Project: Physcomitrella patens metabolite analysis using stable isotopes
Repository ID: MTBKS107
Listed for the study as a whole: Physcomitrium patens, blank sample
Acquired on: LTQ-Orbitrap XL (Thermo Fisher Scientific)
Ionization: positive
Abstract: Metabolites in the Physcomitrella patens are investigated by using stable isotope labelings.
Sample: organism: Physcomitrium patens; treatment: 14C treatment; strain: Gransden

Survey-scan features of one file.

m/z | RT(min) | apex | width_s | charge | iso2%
1119.478 | 26.01 | 3.0e5 | 67 | - | -
1120.281 | 26.01 | 2.8e5 | 106 | - | -
1118.676 | 26.01 | 2.1e5 | 69 | - | -
1121.084 | 26.01 | 2.0e5 | 79 | - | -
260.149 | 26.01 | 1.8e5 | 11 | - | -
633.255 | 26.05 | 6.1e5 | 13 | 1 | -
1118.876 | 26.05 | 2.3e5 | 71 | - | -
265.112 | 26.05 | 1.6e5 | 1067 | 1 | -
539.249 | 26.12 | 1.0e6 | 11 | - | -
540.252 | 26.12 | 1.0e6 | 11 | - | -
541.255 | 26.12 | 8.7e5 | 11 | - | -
542.259 | 26.12 | 6.5e5 | 11 | - | -
543.262 | 26.12 | 4.5e5 | 11 | - | -
544.266 | 26.12 | 3.1e5 | 11 | - | -
556.275 | 26.12 | 1.9e5 | 11 | - | -
545.269 | 26.12 | 1.8e5 | 11 | 1 | -
557.279 | 26.12 | 1.6e5 | 11 | - | -
291.195 | 26.12 | 1.6e5 | 11 | - | -
558.282 | 26.12 | 1.6e5 | 11 | - | -
515.249 | 26.19 | 3.3e5 | 11 | - | -
395.226 | 26.19 | 2.5e5 | 11 | - | -
394.223 | 26.19 | 2.4e5 | 11 | - | -
1119.077 | 26.19 | 2.4e5 | 77 | 1 | -
396.229 | 26.19 | 2.3e5 | 9 | - | -
516.252 | 26.19 | 2.0e5 | 11 | 1 | -
587.251 | 26.22 | 2.6e5 | 8 | 1 | -
475.237 | 26.22 | 2.1e5 | 13 | - | -
476.241 | 26.22 | 2.0e5 | 13 | - | -
474.234 | 26.22 | 1.7e5 | 13 | - | -
359.189 | 26.26 | 3.0e5 | 10 | - | -
358.186 | 26.26 | 2.6e5 | 10 | - | -
360.193 | 26.26 | 2.1e5 | 10 | - | -
163.133 | 26.33 | 4.7e5 | 6 | 1 | -
1121.686 | 26.33 | 1.5e5 | 98 | - | -
1120.481 | 26.36 | 2.8e5 | 78 | - | -
482.210 | 26.36 | 2.0e5 | 10 | - | -
481.206 | 26.36 | 2.0e5 | 10 | - | -
541.256 | 26.43 | 9.0e5 | 6 | - | -
540.252 | 26.43 | 8.4e5 | 10 | - | -
539.248 | 26.43 | 6.2e5 | 12 | - | -
543.263 | 26.43 | 4.9e5 | 10 | - | -
544.265 | 26.43 | 2.9e5 | 6 | - | -
545.269 | 26.43 | 1.7e5 | 6 | - | -
404.264 | 26.43 | 1.6e5 | 10 | - | -
654.276 | 26.49 | 4.0e5 | 11 | - | -
655.279 | 26.49 | 3.0e5 | 11 | 1 | 38
232.169 | 26.49 | 1.8e5 | 11 | 1 | -
557.259 | 26.52 | 5.3e5 | 9 | - | -
558.263 | 26.52 | 4.8e5 | 9 | - | -
559.266 | 26.52 | 3.6e5 | 9 | - | -
560.269 | 26.52 | 2.5e5 | 9 | - | -
561.273 | 26.52 | 1.8e5 | 11 | 1 | -
649.251 | 26.55 | 3.5e5 | 11 | 1 | -
463.209 | 26.58 | 1.7e5 | 10 | - | -
462.205 | 26.58 | 1.7e5 | 10 | - | -
479.232 | 26.61 | 2.0e5 | 10 | - | -
480.235 | 26.61 | 1.9e5 | 10 | - | -
626.281 | 26.69 | 8.4e5 | 11 | - | -
627.285 | 26.72 | 5.9e5 | 11 | 1 | -
855.119 | 26.77 | 3.9e5 | 12 | 1 | 37
197.117 | 26.80 | 6.5e5 | 12 | - | -
231.153 | 26.80 | 6.2e5 | 8 | 1 | 11
198.121 | 26.80 | 4.7e5 | 12 | - | -
199.124 | 26.80 | 2.0e5 | 12 | - | -
637.278 | 26.92 | 1.0e6 | 59 | - | -
639.285 | 26.92 | 5.8e5 | 59 | 1 | 36
130.050 | 26.92 | 1.7e5 | 621 | - | -
638.281 | 26.95 | 7.8e5 | 57 | - | -
216.159 | 26.95 | 3.0e5 | 9 | 1 | -
572.091 | 26.95 | 1.7e5 | 11 | - | -
605.261 | 26.98 | 2.9e5 | 9 | - | -
606.264 | 26.98 | 2.5e5 | 9 | - | -
607.268 | 26.98 | 2.4e5 | 9 | - | -
608.271 | 26.98 | 1.8e5 | 9 | - | -
540.253 | 27.01 | 1.5e5 | 12 | - | -
541.256 | 27.01 | 1.5e5 | 11 | - | -
186.149 | 27.04 | 2.1e5 | 18 | 1 | -
633.256 | 27.07 | 8.0e5 | 9 | 1 | -
523.245 | 27.07 | 1.5e5 | 9 | - | -
649.251 | 27.07 | 1.5e5 | 21 | - | -
186.956 | 27.10 | 1.9e5 | 7 | - | -
521.238 | 27.10 | 1.6e5 | 9 | - | -
589.230 | 27.38 | 2.3e5 | 11 | 1 | -
649.251 | 27.38 | 1.6e5 | 10 | - | -
225.149 | 27.42 | 1.5e5 | 13 | - | -
531.263 | 27.52 | 1.6e5 | 16 | - | -
530.260 | 27.52 | 1.6e5 | 16 | - | -
855.119 | 27.64 | 2.8e5 | 14 | 1 | 37
695.311 | 27.71 | 2.2e5 | 9 | - | -
696.314 | 27.71 | 2.2e5 | 9 | - | -
697.317 | 27.71 | 2.0e5 | 12 | - | -
698.320 | 27.71 | 1.5e5 | 9 | - | -
633.256 | 27.83 | 2.5e5 | 14 | 1 | -
557.240 | 27.87 | 3.0e5 | 23 | 1 | -
275.168 | 28.02 | 9.0e5 | 9 | - | -
276.172 | 28.02 | 3.0e5 | 11 | 1 | -
589.266 | 28.13 | 5.1e5 | 9 | 1 | 30
474.690 | 28.21 | 2.1e5 | 12 | 2 | -
476.195 | 28.21 | 1.9e5 | 12 | 2 | -
202.043 | 28.50 | 2.8e5 | 11 | - | -
252.071 | 28.50 | 2.1e5 | 11 | - | -
128.042 | 28.50 | 1.5e5 | 11 | - | -
250.064 | 28.53 | 1.0e6 | 11 | - | -
177.149 | 28.53 | 9.7e5 | 11 | 1 | -
849.397 | 28.53 | 8.9e5 | 9 | - | -
866.423 | 28.53 | 8.5e5 | 11 | - | -
425.202 | 28.53 | 7.7e5 | 11 | - | -
426.205 | 28.53 | 7.7e5 | 11 | - | -
470.260 | 28.53 | 6.4e5 | 11 | - | -
353.135 | 28.53 | 6.2e5 | 11 | - | -
471.263 | 28.53 | 5.8e5 | 11 | - | -
371.146 | 28.53 | 5.3e5 | 11 | 1 | 13
251.067 | 28.53 | 5.0e5 | 11 | - | -
247.045 | 28.53 | 4.7e5 | 11 | - | -
317.123 | 28.53 | 4.6e5 | 11 | - | -
318.126 | 28.53 | 4.6e5 | 11 | - | -
427.209 | 28.53 | 4.2e5 | 11 | 1 | 13
248.048 | 28.53 | 4.0e5 | 11 | - | -
231.050 | 28.53 | 3.9e5 | 11 | - | -
232.053 | 28.53 | 3.7e5 | 11 | - | -
201.039 | 28.53 | 3.3e5 | 11 | - | -
333.118 | 28.53 | 3.3e5 | 11 | - | -
674.259 | 28.53 | 3.2e5 | 9 | - | -
334.121 | 28.53 | 3.2e5 | 11 | - | -
472.266 | 28.53 | 3.2e5 | 11 | 1 | 12
501.237 | 28.53 | 3.1e5 | 11 | - | -
675.262 | 28.53 | 3.1e5 | 9 | - | -
335.134 | 28.53 | 3.0e5 | 11 | - | -
354.139 | 28.53 | 2.6e5 | 11 | - | -
500.234 | 28.53 | 2.6e5 | 11 | - | -
676.265 | 28.53 | 2.5e5 | 9 | 1 | 30
336.137 | 28.53 | 2.5e5 | 11 | - | -
305.123 | 28.53 | 2.4e5 | 11 | - | -
447.184 | 28.53 | 2.4e5 | 11 | - | -
127.039 | 28.53 | 2.3e5 | 13 | - | -
353.144 | 28.53 | 2.3e5 | 11 | - | -
319.130 | 28.53 | 2.3e5 | 11 | - | -
448.187 | 28.53 | 2.2e5 | 11 | 1 | 21
463.158 | 28.53 | 2.2e5 | 13 | - | -
306.126 | 28.53 | 2.2e5 | 11 | - | -
464.161 | 28.53 | 2.1e5 | 13 | 1 | 18
354.148 | 28.53 | 2.1e5 | 11 | - | -
249.052 | 28.53 | 2.0e5 | 11 | - | -
1275.599 | 28.53 | 1.9e5 | 7 | 1 | 81
233.057 | 28.53 | 1.8e5 | 11 | - | -
502.241 | 28.53 | 1.8e5 | 11 | 1 | 16
673.255 | 28.53 | 1.8e5 | 9 | - | -
300.116 | 28.53 | 1.7e5 | 11 | - | -
299.113 | 28.53 | 1.6e5 | 11 | - | -
143.034 | 28.53 | 1.6e5 | 11 | - | -
335.125 | 28.53 | 1.6e5 | 11 | 1 | 12
293.087 | 28.53 | 1.5e5 | 11 | - | -
195.102 | 28.53 | 1.4e5 | 11 | - | -
649.287 | 28.56 | 2.8e5 | 11 | - | -
650.290 | 28.56 | 2.2e5 | 11 | - | -
235.180 | 28.56 | 1.5e5 | 35 | - | -
651.294 | 28.59 | 1.6e5 | 13 | - | -
571.087 | 28.69 | 2.1e5 | 11 | 1 | 29
272.186 | 28.80 | 1.6e5 | 12 | 1 | -
177.149 | 28.84 | 5.0e5 | 7 | 1 | -
587.082 | 28.84 | 1.9e5 | 12 | 1 | -
244.154 | 28.84 | 1.5e5 | 12 | - | -
171.149 | 28.88 | 2.5e5 | 22 | 1 | -
868.430 | 28.88 | 1.8e5 | 9 | 1 | 38
867.426 | 28.88 | 1.5e5 | 12 | - | -
186.956 | 28.92 | 2.1e5 | 9 | - | -
637.287 | 28.96 | 2.4e5 | 13 | 1 | -
545.269 | 29.02 | 6.9e5 | 11 | - | -
546.272 | 29.02 | 4.1e5 | 11 | 1 | -
272.245 | 29.08 | 7.9e5 | 9 | - | -
273.249 | 29.08 | 6.4e5 | 9 | - | -
271.242 | 29.08 | 5.9e5 | 9 | - | -
274.252 | 29.08 | 4.1e5 | 9 | - | -
320.170 | 29.08 | 3.5e5 | 9 | - | -
290.256 | 29.08 | 2.3e5 | 9 | - | -
275.255 | 29.08 | 2.2e5 | 9 | - | -
289.253 | 29.08 | 1.8e5 | 9 | - | -
291.259 | 29.08 | 1.7e5 | 9 | - | -
321.174 | 29.11 | 1.9e5 | 9 | - | -
619.276 | 29.25 | 6.9e5 | 42 | 1 | -
621.283 | 29.25 | 3.5e5 | 40 | - | -
622.286 | 29.25 | 2.8e5 | 42 | - | -
623.290 | 29.25 | 2.1e5 | 42 | - | -
230.175 | 29.29 | 2.1e5 | 11 | 1 | -
635.271 | 29.29 | 1.6e5 | 15 | 1 | -
287.055 | 29.29 | 1.5e5 | 13 | 1 | -
341.291 | 29.43 | 2.0e5 | 11 | 1 | -
605.261 | 29.47 | 2.5e5 | 11 | 1 | -
325.249 | 29.62 | 1.8e5 | 10 | 1 | -
542.259 | 29.69 | 1.0e6 | 10 | - | -
543.263 | 29.69 | 7.5e5 | 10 | - | -
539.249 | 29.69 | 7.0e5 | 10 | - | -
544.266 | 29.69 | 4.6e5 | 10 | - | -
545.269 | 29.69 | 2.8e5 | 10 | 1 | -
227.128 | 29.69 | 1.6e5 | 24 | - | -
558.291 | 29.69 | 1.5e5 | 10 | - | -
207.102 | 29.83 | 3.4e5 | 11 | - | -
208.105 | 29.83 | 3.4e5 | 11 | - | -
209.108 | 29.83 | 2.5e5 | 11 | - | -
320.170 | 29.87 | 2.5e5 | 11 | - | -
